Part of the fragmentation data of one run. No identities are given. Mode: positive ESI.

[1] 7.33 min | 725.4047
367.1790 (100)
381.1946 (84)
725.4077 (47)
368.1814 (26)
382.1998 (23)
321.1705 (14)
665.3847 (6)
184.0494 (4)
369.1919 (4)

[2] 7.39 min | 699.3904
699.3900 (100)
697.4070 (96)
637.3873 (35)
605.2969 (31)
499.3552 (29)
625.3887 (28)
638.3867 (16)
339.1826 (16)
179.0876 (16)
383.2006 (12)
643.4015 (12)
371.1838 (10)
367.1864 (10)
385.2252 (10)
606.2961 (9)
163.0878 (9)
368.1910 (8)
399.2017 (8)
341.2012 (8)
385.1936 (7)
159.0935 (7)
379.2632 (7)
158.9432 (7)
583.3384 (6)
413.1879 (6)
105.0385 (6)
382.1934 (6)
451.2720 (6)
500.3602 (6)
639.3913 (6)
281.1753 (5)
354.1725 (5)
361.2106 (5)
388.2161 (5)
357.1937 (5)
381.1964 (5)

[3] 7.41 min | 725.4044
725.4044 (100)
397.1915 (19)
367.1800 (19)
665.3832 (15)
666.3868 (8)
381.1987 (5)
353.2003 (5)
368.1825 (4)
398.1969 (3)
667.3933 (2)
321.1717 (1)
499.3540 (1)
382.1989 (1)
369.1879 (1)
354.1996 (1)

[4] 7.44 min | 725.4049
725.4055 (100)
397.1893 (40)
665.3781 (23)
424.3169 (21)
367.1818 (18)
313.2652 (12)
231.1559 (11)
425.3249 (10)
381.2038 (9)
398.1915 (7)
353.2041 (6)
368.1884 (6)
722.4725 (6)
147.0921 (6)
184.0494 (6)
185.0546 (5)
666.3753 (5)
723.4332 (4)
305.2010 (4)
109.0723 (4)
537.4518 (4)
133.0749 (4)
422.2446 (4)
410.2978 (4)
369.1523 (4)
123.0864 (4)
667.4025 (3)
311.1898 (3)
421.2455 (3)
181.0571 (3)
209.0553 (3)
340.1843 (3)
499.3565 (3)
385.2252 (3)
656.4017 (3)
457.2154 (3)

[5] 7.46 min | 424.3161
424.3164 (100)
360.3148 (14)
136.0459 (6)
150.0643 (5)
409.2889 (4)
178.0980 (4)
361.3191 (4)
220.1472 (4)
153.0304 (3)
206.1343 (3)
421.2494 (2)
346.3011 (1)
276.2137 (1)
109.0185 (1)
220.9212 (1)
422.2953 (1)
171.0443 (1)
290.2402 (1)
131.0601 (1)
362.2256 (1)
151.0716 (1)
221.1538 (1)
360.2485 (1)
164.0797 (1)
361.2260 (1)
410.3016 (1)
248.1856 (1)
309.1178 (1)
301.1993 (1)
125.0293 (1)
422.2517 (1)
169.0462 (1)
145.0365 (1)
147.0547 (1)
69.0360 (1)
299.2018 (1)

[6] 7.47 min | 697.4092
697.4089 (100)
367.1792 (77)
353.1990 (63)
368.1829 (17)
354.2026 (14)

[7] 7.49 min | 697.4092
697.4099 (100)
367.1792 (79)
353.1996 (65)
368.1828 (19)
354.2032 (15)

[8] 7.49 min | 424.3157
424.3165 (100)
360.3126 (21)
136.0461 (7)
422.2998 (7)
206.1321 (5)
150.0635 (4)
307.1809 (4)
325.1913 (4)
248.1854 (3)
220.1519 (3)
361.3178 (3)
178.0967 (3)
119.0570 (3)
422.2523 (3)
184.0534 (2)
421.2486 (2)
343.1998 (2)
409.2906 (2)
173.1071 (2)
157.0823 (2)
148.0477 (2)
239.1636 (2)
358.2973 (2)
193.0683 (2)
367.1877 (1)
187.1252 (1)
164.0760 (1)
148.0974 (1)
153.0289 (1)
267.1612 (1)

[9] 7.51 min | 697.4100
697.4094 (100)
367.1807 (78)
353.1991 (67)
368.1843 (24)
354.2021 (15)
369.1889 (7)
381.2013 (6)
695.3994 (5)
355.1774 (3)

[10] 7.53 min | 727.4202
727.4202 (100)
397.1907 (66)
398.1955 (17)
411.2079 (12)
353.1992 (12)
725.4045 (7)
184.0516 (7)
337.1664 (6)
339.1776 (4)
321.3044 (4)
412.2130 (3)
424.3131 (3)

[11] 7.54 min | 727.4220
727.4213 (100)
397.1917 (78)
398.1940 (17)
725.4016 (14)
184.0528 (11)
337.1642 (10)
353.2000 (9)
411.2107 (6)
256.1753 (6)
321.3060 (5)
399.1996 (3)

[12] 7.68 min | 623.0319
623.0325 (100)
540.0039 (81)
477.9849 (31)
558.0158 (27)
475.9908 (18)
393.9621 (17)
455.9818 (13)
415.9654 (10)
331.9443 (10)
413.9703 (10)
351.9497 (8)
541.0071 (7)
457.9818 (5)
478.9823 (4)

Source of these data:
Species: Lobophytum sp.
Instrument: maXis
Sample: material: soft coral extract
Project: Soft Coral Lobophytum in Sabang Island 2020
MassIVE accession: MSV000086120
